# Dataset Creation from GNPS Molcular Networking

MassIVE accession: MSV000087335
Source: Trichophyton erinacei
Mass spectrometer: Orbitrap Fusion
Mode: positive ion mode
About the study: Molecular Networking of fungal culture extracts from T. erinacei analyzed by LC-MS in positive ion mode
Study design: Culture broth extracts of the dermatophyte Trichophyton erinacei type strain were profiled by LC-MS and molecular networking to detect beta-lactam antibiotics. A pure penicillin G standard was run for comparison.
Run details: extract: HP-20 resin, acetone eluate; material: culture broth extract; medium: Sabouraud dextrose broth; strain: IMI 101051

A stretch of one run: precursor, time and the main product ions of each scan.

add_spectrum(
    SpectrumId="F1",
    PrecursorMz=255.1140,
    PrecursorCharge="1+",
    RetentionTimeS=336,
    msms=[
    (181.0891, 3),
    (182.0851, 5),
    (195.1410, 13),
    (196.1111, 3),
    (206.1501, 4),
    (207.1620, 12),
    (208.1531, 3),
    (209.1211, 50),
    (210.1161, 10),
    (211.1150, 9),
    (219.1501, 6),
    (225.0571, 7),
    (237.1290, 100),
    (238.0751, 22)
]
)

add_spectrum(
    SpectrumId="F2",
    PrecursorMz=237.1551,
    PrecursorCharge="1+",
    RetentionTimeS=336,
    msms=[
    (181.1080, 4),
    (182.0521, 32),
    (183.1280, 5),
    (195.1200, 12),
    (196.0861, 3),
    (206.1271, 10),
    (207.0581, 38),
    (208.1021, 18),
    (209.1461, 100),
    (210.1741, 16),
    (219.0691, 61),
    (220.0471, 19),
    (221.0011, 2),
    (222.1061, 12)
]
)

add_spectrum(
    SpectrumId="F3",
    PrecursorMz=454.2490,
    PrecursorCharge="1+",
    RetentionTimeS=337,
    msms=[
    (171.0851, 3),
    (188.0521, 9),
    (256.1151, 2),
    (284.1591, 6),
    (341.1681, 13),
    (342.2291, 3),
    (426.2361, 100),
    (427.2691, 25),
    (436.2090, 10),
    (437.2201, 3)
]
)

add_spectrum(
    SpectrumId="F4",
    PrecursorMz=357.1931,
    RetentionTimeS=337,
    msms=[
    (133.0780, 14),
    (187.0901, 43),
    (228.0861, 18),
    (243.0681, 47),
    (244.1220, 51),
    (254.0800, 16),
    (282.1121, 21),
    (300.1190, 10),
    (311.2531, 41),
    (312.1920, 27),
    (329.1601, 100),
    (330.0101, 16),
    (339.1920, 23),
    (340.1220, 9)
]
)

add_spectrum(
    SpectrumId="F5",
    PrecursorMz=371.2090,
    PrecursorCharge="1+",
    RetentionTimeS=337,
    msms=[
    (210.1561, 5),
    (305.1880, 2),
    (323.2521, 100),
    (324.0741, 6),
    (325.1360, 5),
    (335.1190, 5),
    (342.2411, 5),
    (343.2361, 7),
    (352.2791, 3),
    (353.1860, 57),
    (354.1701, 14),
    (355.0531, 2)
]
)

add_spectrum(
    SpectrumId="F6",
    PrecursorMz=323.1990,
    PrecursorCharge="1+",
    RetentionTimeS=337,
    msms=[
    (96.0301, 17),
    (141.1511, 4),
    (164.1131, 91),
    (165.0911, 17),
    (209.1641, 2),
    (210.1381, 100),
    (211.1491, 19),
    (277.1920, 81),
    (278.2381, 23),
    (305.0791, 4)
]
)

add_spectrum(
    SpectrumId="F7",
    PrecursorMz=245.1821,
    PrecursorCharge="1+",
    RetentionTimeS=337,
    msms=[
    (86.1101, 100),
    (132.1251, 15),
    (198.1061, 5),
    (199.0880, 8),
    (216.9390, 17),
    (218.2500, 4),
    (227.1521, 14),
    (228.9810, 12)
]
)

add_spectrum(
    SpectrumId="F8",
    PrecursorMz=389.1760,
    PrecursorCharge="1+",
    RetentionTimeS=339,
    msms=[
    (210.0300, 3),
    (245.1481, 15),
    (323.1911, 98),
    (324.1920, 6),
    (353.2251, 11),
    (371.2031, 100),
    (372.2320, 6)
]
)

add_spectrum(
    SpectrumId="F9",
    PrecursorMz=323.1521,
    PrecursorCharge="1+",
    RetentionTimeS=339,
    msms=[
    (96.0711, 12),
    (141.1061, 4),
    (164.1231, 93),
    (165.1391, 11),
    (210.1531, 100),
    (211.1171, 10),
    (255.2151, 2),
    (277.1780, 64),
    (278.1620, 14),
    (305.2090, 3)
]
)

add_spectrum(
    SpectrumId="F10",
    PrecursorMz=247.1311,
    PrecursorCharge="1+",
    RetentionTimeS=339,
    msms=[
    (125.1561, 5),
    (136.1221, 100),
    (153.0961, 18),
    (202.1151, 80),
    (203.1111, 2),
    (219.1651, 11)
]
)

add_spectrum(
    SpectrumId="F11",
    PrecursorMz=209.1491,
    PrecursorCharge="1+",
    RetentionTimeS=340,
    msms=[
    (84.1181, 45),
    (112.0480, 5),
    (125.1081, 100),
    (125.9540, 4),
    (153.0501, 13),
    (153.9721, 3),
    (181.1141, 55),
    (181.9221, 8)
]
)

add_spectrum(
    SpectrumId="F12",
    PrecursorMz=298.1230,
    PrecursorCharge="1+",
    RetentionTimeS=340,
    msms=[
    (130.0041, 100),
    (131.0810, 6),
    (167.9990, 5),
    (169.1190, 15),
    (211.0391, 12),
    (251.0701, 7),
    (252.1051, 22),
    (253.1351, 23),
    (255.0051, 8),
    (268.1060, 7),
    (270.0670, 48),
    (271.0311, 7),
    (280.2001, 23),
    (281.1190, 33)
]
)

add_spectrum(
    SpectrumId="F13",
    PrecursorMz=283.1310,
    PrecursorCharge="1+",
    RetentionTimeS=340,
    msms=[
    (195.0701, 4),
    (211.1251, 21),
    (212.1211, 3),
    (223.1131, 11),
    (235.1231, 14),
    (236.1241, 5),
    (237.1430, 3),
    (239.1341, 100),
    (240.1161, 16),
    (247.1151, 20),
    (248.0651, 4),
    (253.1211, 3),
    (265.1020, 22),
    (266.0630, 5)
]
)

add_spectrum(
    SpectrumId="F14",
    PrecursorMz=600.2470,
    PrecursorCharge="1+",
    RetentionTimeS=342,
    msms=[
    (286.1150, 19),
    (343.1330, 14),
    (457.7461, 9),
    (534.3060, 14),
    (539.0320, 8),
    (555.2361, 9),
    (563.1971, 13),
    (564.2371, 17),
    (565.1480, 10),
    (571.2861, 15),
    (581.2940, 60),
    (582.2101, 100),
    (583.1800, 56),
    (584.2241, 12)
]
)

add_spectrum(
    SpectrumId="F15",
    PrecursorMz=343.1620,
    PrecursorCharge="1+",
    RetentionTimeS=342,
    msms=[
    (127.0200, 17),
    (155.1050, 44),
    (155.9491, 4),
    (171.0610, 3),
    (180.9340, 2),
    (189.1261, 100),
    (190.2071, 3),
    (268.1920, 33),
    (269.0720, 4),
    (286.0810, 4),
    (315.0770, 3),
    (325.2070, 13)
]
)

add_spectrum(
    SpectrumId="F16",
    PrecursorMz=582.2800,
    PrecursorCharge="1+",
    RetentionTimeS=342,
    msms=[
    (284.2250, 9),
    (367.2251, 10),
    (383.1981, 16),
    (454.2810, 18),
    (455.2021, 9),
    (469.2440, 12),
    (483.2661, 39),
    (484.2290, 9),
    (511.2471, 14),
    (537.2720, 24),
    (554.3201, 100),
    (555.2731, 30),
    (564.3091, 82),
    (565.2650, 22)
]
)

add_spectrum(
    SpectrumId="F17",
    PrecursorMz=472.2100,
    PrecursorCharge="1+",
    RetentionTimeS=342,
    msms=[
    (171.0191, 25),
    (172.0521, 3),
    (189.0861, 86),
    (190.0951, 9),
    (256.0861, 7),
    (284.1151, 100),
    (285.0061, 14),
    (302.1121, 12),
    (341.1581, 2),
    (397.3081, 4),
    (398.1680, 3),
    (444.0881, 6),
    (454.2041, 6),
    (455.1470, 4)
]
)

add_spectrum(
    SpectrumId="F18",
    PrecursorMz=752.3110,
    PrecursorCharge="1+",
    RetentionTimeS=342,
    msms=[
    (451.1400, 10),
    (583.2051, 5),
    (608.4980, 7),
    (637.2150, 9),
    (686.3460, 7),
    (687.2761, 10),
    (698.2781, 18),
    (699.2800, 11),
    (715.2711, 9),
    (716.2690, 58),
    (717.3011, 33),
    (733.3611, 28),
    (734.3171, 100),
    (735.2521, 44)
]
)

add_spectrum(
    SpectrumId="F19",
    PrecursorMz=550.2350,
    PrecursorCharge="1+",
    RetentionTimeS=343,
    msms=[
    (269.1541, 5),
    (436.2070, 7),
    (437.2381, 10),
    (453.2650, 9),
    (477.2921, 9),
    (479.1341, 6),
    (493.2211, 16),
    (494.1680, 6),
    (505.2090, 15),
    (506.1620, 4),
    (522.2380, 41),
    (523.2310, 15),
    (532.2531, 100),
    (533.2100, 20)
]
)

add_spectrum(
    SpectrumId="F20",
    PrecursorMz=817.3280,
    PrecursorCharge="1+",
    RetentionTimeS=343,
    msms=[
    (475.2610, 26),
    (532.2051, 19),
    (703.2690, 15),
    (719.3450, 14),
    (746.2480, 15),
    (751.1071, 14),
    (752.2891, 19),
    (764.2480, 16),
    (780.3071, 46),
    (781.3091, 35),
    (782.2110, 30),
    (798.2521, 76),
    (799.2881, 100),
    (800.3231, 93)
]
)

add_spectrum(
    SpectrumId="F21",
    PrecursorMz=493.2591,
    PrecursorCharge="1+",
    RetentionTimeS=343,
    msms=[
    (252.0621, 6),
    (268.2031, 5),
    (269.1360, 19),
    (337.1830, 7),
    (365.2281, 21),
    (368.3011, 5),
    (380.1511, 16),
    (396.1971, 16),
    (422.1731, 11),
    (448.2150, 27),
    (465.2861, 100),
    (466.1660, 22),
    (475.3631, 80),
    (476.1590, 18)
]
)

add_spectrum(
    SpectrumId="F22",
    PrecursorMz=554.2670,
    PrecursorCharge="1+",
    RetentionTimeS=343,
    msms=[
    (169.0631, 3),
    (226.2111, 6),
    (244.1361, 38),
    (301.1221, 43),
    (302.1271, 7),
    (311.1681, 4),
    (400.1950, 4),
    (408.2231, 5),
    (451.1930, 5),
    (461.2610, 8),
    (479.2710, 100),
    (480.2121, 29),
    (525.2501, 4),
    (536.2820, 17)
]
)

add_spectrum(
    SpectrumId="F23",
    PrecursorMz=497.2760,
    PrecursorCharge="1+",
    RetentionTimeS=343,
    msms=[
    (226.1460, 5),
    (244.1121, 16),
    (254.0860, 4),
    (301.1241, 34),
    (301.9801, 3),
    (405.3161, 4),
    (410.3091, 10),
    (422.1620, 16),
    (423.1701, 6),
    (451.1741, 3),
    (461.3021, 7),
    (462.1460, 8),
    (479.2160, 100),
    (480.2201, 14)
]
)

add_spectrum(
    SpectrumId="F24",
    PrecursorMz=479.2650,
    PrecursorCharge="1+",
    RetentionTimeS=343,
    msms=[
    (254.2531, 8),
    (337.2000, 12),
    (377.2050, 13),
    (380.1950, 15),
    (392.1900, 7),
    (405.1750, 18),
    (433.3241, 9),
    (434.2361, 11),
    (435.2050, 8),
    (451.2061, 100),
    (452.2131, 28),
    (461.2220, 73),
    (462.2511, 64),
    (463.1871, 11)
]
)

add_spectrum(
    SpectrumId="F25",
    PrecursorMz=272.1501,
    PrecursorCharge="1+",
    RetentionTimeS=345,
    msms=[
    (169.1551, 23),
    (175.0970, 5),
    (197.0701, 100),
    (197.8891, 12)
]
)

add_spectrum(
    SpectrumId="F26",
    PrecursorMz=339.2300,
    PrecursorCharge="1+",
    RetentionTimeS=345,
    msms=[
    (115.1051, 11),
    (169.1171, 100),
    (223.1540, 7),
    (225.1271, 31),
    (226.1560, 7),
    (254.1021, 18),
    (268.1490, 44),
    (269.1771, 6),
    (322.1841, 33)
]
)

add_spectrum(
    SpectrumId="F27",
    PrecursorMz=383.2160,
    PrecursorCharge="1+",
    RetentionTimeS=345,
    msms=[
    (116.0951, 5),
    (142.0380, 2),
    (171.1711, 8),
    (173.0681, 16),
    (211.1441, 5),
    (268.0981, 6),
    (286.1541, 100),
    (287.0771, 16),
    (296.1581, 6)
]
)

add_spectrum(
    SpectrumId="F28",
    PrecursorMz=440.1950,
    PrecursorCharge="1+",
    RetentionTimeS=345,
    msms=[
    (155.0791, 5),
    (171.0481, 8),
    (250.1671, 4),
    (268.1481, 14),
    (286.1261, 100),
    (287.1771, 13),
    (297.1131, 2),
    (325.1570, 93),
    (326.1260, 10),
    (383.2241, 6),
    (422.1691, 35),
    (423.0741, 9)
]
)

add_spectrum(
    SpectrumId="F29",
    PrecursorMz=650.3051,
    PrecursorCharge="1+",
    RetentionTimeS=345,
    msms=[
    (286.1141, 23),
    (325.1860, 12),
    (383.1911, 78),
    (384.1581, 13),
    (440.2070, 100),
    (441.2251, 18),
    (478.1581, 5),
    (535.2661, 36),
    (536.2330, 12),
    (553.2531, 6),
    (563.2480, 39),
    (564.2191, 10),
    (632.3101, 27),
    (633.3781, 8)
]
)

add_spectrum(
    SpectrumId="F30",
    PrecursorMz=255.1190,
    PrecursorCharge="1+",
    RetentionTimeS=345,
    msms=[
    (182.0171, 6),
    (195.0981, 11),
    (196.0321, 5),
    (207.1121, 16),
    (208.0651, 6),
    (209.1641, 58),
    (210.0871, 12),
    (211.0621, 15),
    (219.1081, 8),
    (225.1081, 10),
    (226.0001, 5),
    (227.0801, 8),
    (237.0861, 100),
    (238.0351, 22)
]
)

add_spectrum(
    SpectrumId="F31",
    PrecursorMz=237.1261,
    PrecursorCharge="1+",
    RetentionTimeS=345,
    msms=[
    (180.9860, 6),
    (182.1601, 37),
    (195.1860, 2),
    (206.1861, 10),
    (207.0460, 46),
    (208.0351, 21),
    (209.1601, 100),
    (210.0151, 14),
    (211.2710, 3),
    (219.1081, 50),
    (220.1131, 16),
    (222.0751, 19),
    (233.0030, 2)
]
)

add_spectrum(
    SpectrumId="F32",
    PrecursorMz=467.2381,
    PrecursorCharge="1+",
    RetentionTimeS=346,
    msms=[
    (321.1971, 16),
    (355.1241, 14),
    (378.1340, 15),
    (395.1451, 17),
    (422.1461, 20),
    (432.2901, 13),
    (438.2310, 26),
    (439.3281, 30),
    (440.3421, 24),
    (443.8931, 20),
    (448.1681, 63),
    (449.2101, 100),
    (450.1400, 44),
    (458.8621, 15)
]
)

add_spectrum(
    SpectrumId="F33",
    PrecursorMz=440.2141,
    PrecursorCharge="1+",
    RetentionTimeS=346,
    msms=[
    (155.1040, 8),
    (171.1870, 7),
    (268.0951, 12),
    (286.1001, 100),
    (325.2180, 72),
    (326.0461, 11),
    (337.2151, 11),
    (365.1810, 14),
    (375.3560, 5),
    (383.1161, 7),
    (413.1601, 7),
    (421.1710, 7),
    (422.2151, 48),
    (423.0601, 12)
]
)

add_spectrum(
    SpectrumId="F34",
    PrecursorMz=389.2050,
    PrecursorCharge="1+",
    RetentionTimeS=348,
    msms=[
    (210.1771, 2),
    (245.2201, 14),
    (323.2081, 100),
    (324.1820, 15),
    (353.1301, 14),
    (354.1681, 2),
    (370.1320, 4),
    (371.2220, 98),
    (372.1411, 12)
]
)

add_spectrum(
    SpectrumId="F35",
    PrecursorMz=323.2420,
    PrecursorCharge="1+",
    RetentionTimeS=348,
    msms=[
    (96.0681, 12),
    (141.0961, 5),
    (164.1141, 93),
    (165.0441, 14),
    (210.1381, 100),
    (211.0861, 12),
    (255.0640, 2),
    (277.2591, 76),
    (278.2080, 16),
    (305.1941, 5)
]
)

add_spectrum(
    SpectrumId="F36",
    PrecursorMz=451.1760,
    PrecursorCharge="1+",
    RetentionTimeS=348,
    msms=[
    (205.0631, 4),
    (286.1280, 4),
    (304.1731, 16),
    (324.0970, 15),
    (332.0401, 24),
    (352.1550, 44),
    (353.2090, 6),
    (359.1131, 4),
    (380.0881, 7),
    (387.1941, 12),
    (423.1960, 100),
    (424.1430, 13),
    (433.1771, 4),
    (434.1381, 8)
]
)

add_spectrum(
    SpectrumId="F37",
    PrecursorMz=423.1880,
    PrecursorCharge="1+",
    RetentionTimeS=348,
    msms=[
    (166.0121, 12),
    (202.1291, 19),
    (222.1340, 27),
    (230.0220, 9),
    (257.0531, 10),
    (304.1391, 9),
    (324.1360, 37),
    (349.1301, 100),
    (350.0981, 17),
    (352.1211, 53),
    (359.1841, 45),
    (360.2381, 8),
    (405.1511, 9),
    (406.1501, 35)
]
)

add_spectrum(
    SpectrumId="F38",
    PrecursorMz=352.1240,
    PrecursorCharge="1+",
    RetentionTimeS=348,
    msms=[
    (120.1080, 17),
    (141.1290, 9),
    (166.0411, 10),
    (205.0301, 56),
    (214.0661, 17),
    (260.1211, 63),
    (260.9351, 9),
    (271.0310, 11),
    (288.0990, 100),
    (288.9790, 17),
    (324.0790, 81),
    (325.1741, 8),
    (334.1091, 61),
    (335.3990, 6)
]
)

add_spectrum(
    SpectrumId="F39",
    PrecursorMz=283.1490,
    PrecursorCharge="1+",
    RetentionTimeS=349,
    msms=[
    (170.1021, 4),
    (195.0331, 4),
    (211.1371, 21),
    (212.1221, 3),
    (223.1451, 11),
    (235.1250, 15),
    (236.0620, 6),
    (239.0861, 100),
    (240.0800, 20),
    (247.0870, 21),
    (248.0861, 4),
    (253.1340, 3),
    (265.0790, 23),
    (266.0910, 5)
]
)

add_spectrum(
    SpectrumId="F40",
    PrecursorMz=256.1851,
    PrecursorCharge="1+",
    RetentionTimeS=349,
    msms=[
    (96.0680, 54),
    (106.0711, 86),
    (125.0581, 21),
    (158.1881, 61),
    (187.0201, 22),
    (199.1221, 23),
    (210.0840, 31),
    (212.0591, 28),
    (213.0901, 41),
    (227.1951, 36),
    (228.1370, 59),
    (238.2191, 30),
    (239.1141, 100),
    (240.0761, 24)
]
)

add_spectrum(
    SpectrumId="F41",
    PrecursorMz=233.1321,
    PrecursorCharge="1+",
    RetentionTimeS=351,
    msms=[
    (69.9861, 35),
    (86.0301, 2),
    (120.1221, 9),
    (136.1551, 56),
    (147.0221, 5),
    (164.0481, 16),
    (188.1041, 100),
    (189.0811, 5),
    (205.1061, 29),
    (206.0931, 3),
    (215.0760, 2)
]
)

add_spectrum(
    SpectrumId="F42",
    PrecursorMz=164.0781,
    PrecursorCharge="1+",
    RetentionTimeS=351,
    msms=[
    (94.0231, 4),
    (96.0971, 7),
    (107.9971, 23),
    (110.1321, 35),
    (118.1171, 6),
    (118.9600, 2),
    (121.0651, 3),
    (122.0361, 9),
    (136.0851, 100),
    (146.0070, 10),
    (147.0491, 7)
]
)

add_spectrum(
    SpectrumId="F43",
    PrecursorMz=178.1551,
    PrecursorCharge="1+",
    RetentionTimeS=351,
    msms=[
    (84.0671, 5),
    (96.0120, 3),
    (109.9280, 3),
    (122.1301, 4),
    (132.1620, 2),
    (134.1220, 4),
    (134.9871, 2),
    (136.0651, 8),
    (148.0300, 6),
    (148.9800, 2),
    (150.1290, 100),
    (151.0761, 12),
    (160.1320, 27),
    (161.0440, 7)
]
)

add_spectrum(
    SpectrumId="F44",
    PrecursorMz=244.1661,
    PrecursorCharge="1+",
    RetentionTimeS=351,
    msms=[
    (127.0771, 31),
    (155.0671, 100),
    (156.0261, 7),
    (187.0831, 8),
    (198.1311, 3),
    (226.1131, 24),
    (227.0960, 15),
    (228.0511, 2)
]
)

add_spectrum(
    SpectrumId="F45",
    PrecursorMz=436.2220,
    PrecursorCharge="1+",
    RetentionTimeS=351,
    msms=[
    (175.0710, 12),
    (261.0361, 12),
    (268.1391, 9),
    (305.1560, 10),
    (321.2081, 13),
    (367.1960, 100),
    (368.1440, 19),
    (390.2951, 9),
    (391.1290, 12),
    (408.3000, 49),
    (409.2100, 27),
    (417.1561, 24),
    (418.1380, 59),
    (419.1391, 35)
]
)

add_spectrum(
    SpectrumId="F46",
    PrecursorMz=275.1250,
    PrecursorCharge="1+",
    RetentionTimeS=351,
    msms=[
    (163.0591, 3),
    (189.1231, 2),
    (191.1741, 100),
    (192.1131, 11),
    (215.1391, 3),
    (247.1621, 11),
    (257.0790, 19),
    (258.0791, 11)
]
)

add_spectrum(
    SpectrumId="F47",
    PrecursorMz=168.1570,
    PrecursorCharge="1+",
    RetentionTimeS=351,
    msms=[
    (82.0391, 3),
    (84.0561, 100),
    (85.0461, 4),
    (139.0801, 12),
    (150.0690, 3),
    (151.1001, 15)
]
)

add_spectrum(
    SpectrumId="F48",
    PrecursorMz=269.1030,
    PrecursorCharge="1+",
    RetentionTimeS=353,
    msms=[
    (182.0841, 5),
    (183.0781, 5),
    (195.1001, 11),
    (197.0641, 6),
    (207.1131, 3),
    (208.1521, 11),
    (209.1610, 71),
    (210.0920, 11),
    (221.1501, 6),
    (223.1281, 15),
    (233.1261, 14),
    (234.1191, 3),
    (251.1230, 100),
    (252.0960, 21)
]
)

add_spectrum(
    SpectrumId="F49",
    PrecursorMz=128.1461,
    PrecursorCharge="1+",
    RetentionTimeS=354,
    msms=[
    (70.0051, 16),
    (86.0170, 2),
    (93.0640, 7),
    (100.0880, 12),
    (110.0621, 100),
    (112.9280, 2)
]
)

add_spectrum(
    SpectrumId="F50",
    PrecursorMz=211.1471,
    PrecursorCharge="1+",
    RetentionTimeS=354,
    msms=[
    (141.1130, 33),
    (169.0971, 43),
    (169.9950, 5),
    (180.9730, 3),
    (182.0841, 6),
    (183.2290, 15),
    (192.9400, 6),
    (203.0460, 3),
    (204.0050, 7),
    (205.0021, 65),
    (206.1651, 100),
    (207.1001, 36),
    (207.9851, 6),
    (208.9990, 9)
]
)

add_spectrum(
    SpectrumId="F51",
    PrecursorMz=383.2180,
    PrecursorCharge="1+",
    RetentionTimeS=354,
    msms=[
    (116.1271, 6),
    (142.0400, 2),
    (171.0541, 7),
    (173.0231, 15),
    (211.0820, 3),
    (268.1391, 7),
    (280.1681, 3),
    (286.1291, 100),
    (287.0470, 17),
    (296.0401, 5)
]
)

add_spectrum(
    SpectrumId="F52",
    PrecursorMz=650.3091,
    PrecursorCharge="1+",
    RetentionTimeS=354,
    msms=[
    (286.1190, 36),
    (325.1920, 16),
    (383.1551, 97),
    (384.2521, 13),
    (422.1251, 9),
    (440.2471, 100),
    (441.1811, 12),
    (535.2480, 38),
    (536.1680, 12),
    (553.2390, 12),
    (563.2811, 57),
    (564.2530, 14),
    (632.2401, 38),
    (633.4440, 12)
]
)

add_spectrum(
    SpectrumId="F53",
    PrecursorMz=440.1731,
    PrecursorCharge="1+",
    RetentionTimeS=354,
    msms=[
    (155.0650, 3),
    (171.0760, 7),
    (210.9451, 2),
    (250.1061, 6),
    (268.0900, 9),
    (286.1181, 94),
    (287.0881, 11),
    (297.1281, 3),
    (325.1251, 100),
    (326.0481, 10),
    (383.2031, 7),
    (421.0921, 3),
    (422.1520, 28),
    (423.1671, 8)
]
)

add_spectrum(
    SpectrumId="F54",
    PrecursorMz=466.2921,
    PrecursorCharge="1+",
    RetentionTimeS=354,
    msms=[
    (238.0800, 9),
    (240.1850, 4),
    (256.1130, 5),
    (268.1671, 4),
    (351.2161, 6),
    (352.1051, 4),
    (378.9800, 4),
    (404.2470, 6),
    (421.1241, 4),
    (422.2060, 7),
    (438.2340, 43),
    (439.1880, 12),
    (448.2310, 100),
    (449.2241, 27)
]
)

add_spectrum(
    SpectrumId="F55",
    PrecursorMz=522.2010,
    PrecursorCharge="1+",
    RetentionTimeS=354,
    msms=[
    (354.1781, 14),
    (379.2650, 22),
    (410.2341, 17),
    (446.2451, 20),
    (448.1810, 13),
    (451.1391, 22),
    (452.1541, 16),
    (477.2531, 25),
    (479.2591, 32),
    (493.1560, 13),
    (494.1701, 25),
    (503.1181, 66),
    (504.1631, 100),
    (505.1071, 64)
]
)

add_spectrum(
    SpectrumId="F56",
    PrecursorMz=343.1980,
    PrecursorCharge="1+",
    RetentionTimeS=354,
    msms=[
    (127.0801, 9),
    (155.0441, 16),
    (188.1061, 2),
    (189.1300, 11),
    (240.1131, 29),
    (267.1551, 2),
    (268.2511, 100),
    (269.1530, 5),
    (286.1150, 3),
    (298.1221, 3),
    (325.1910, 3),
    (326.2981, 6)
]
)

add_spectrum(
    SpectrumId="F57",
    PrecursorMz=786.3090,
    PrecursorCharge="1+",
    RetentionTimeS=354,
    msms=[
    (405.1871, 7),
    (462.1281, 10),
    (643.2510, 14),
    (644.3931, 6),
    (671.2900, 7),
    (672.3350, 16),
    (673.2470, 4),
    (689.3281, 100),
    (690.3160, 41),
    (729.2061, 5),
    (742.3370, 17),
    (743.2930, 11),
    (768.2601, 10),
    (769.3781, 5)
]
)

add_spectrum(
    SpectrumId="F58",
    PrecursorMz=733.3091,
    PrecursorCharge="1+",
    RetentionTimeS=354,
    msms=[
    (365.2041, 4),
    (575.1730, 6),
    (632.3051, 9),
    (633.2651, 5),
    (676.2820, 6),
    (677.3680, 5),
    (689.3000, 100),
    (690.2781, 29),
    (715.3021, 10)
]
)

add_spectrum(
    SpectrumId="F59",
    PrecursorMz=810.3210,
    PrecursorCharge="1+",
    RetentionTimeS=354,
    msms=[
    (667.4261, 12),
    (713.3130, 53),
    (714.3170, 15),
    (744.2581, 12),
    (745.3600, 25),
    (756.6401, 16),
    (757.3931, 9),
    (767.2390, 10),
    (774.3440, 95),
    (775.3470, 35),
    (783.3361, 14),
    (792.2971, 91),
    (793.3060, 100),
    (802.1990, 10)
]
)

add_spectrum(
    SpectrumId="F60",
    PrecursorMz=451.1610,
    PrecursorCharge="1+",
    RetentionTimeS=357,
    msms=[
    (205.0761, 5),
    (247.1521, 4),
    (286.2161, 3),
    (304.1701, 21),
    (305.1030, 3),
    (324.0751, 14),
    (332.0920, 26),
    (352.1771, 40),
    (353.1371, 4),
    (380.1120, 6),
    (387.1841, 9),
    (423.1890, 100),
    (424.1960, 12),
    (434.1501, 7)
]
)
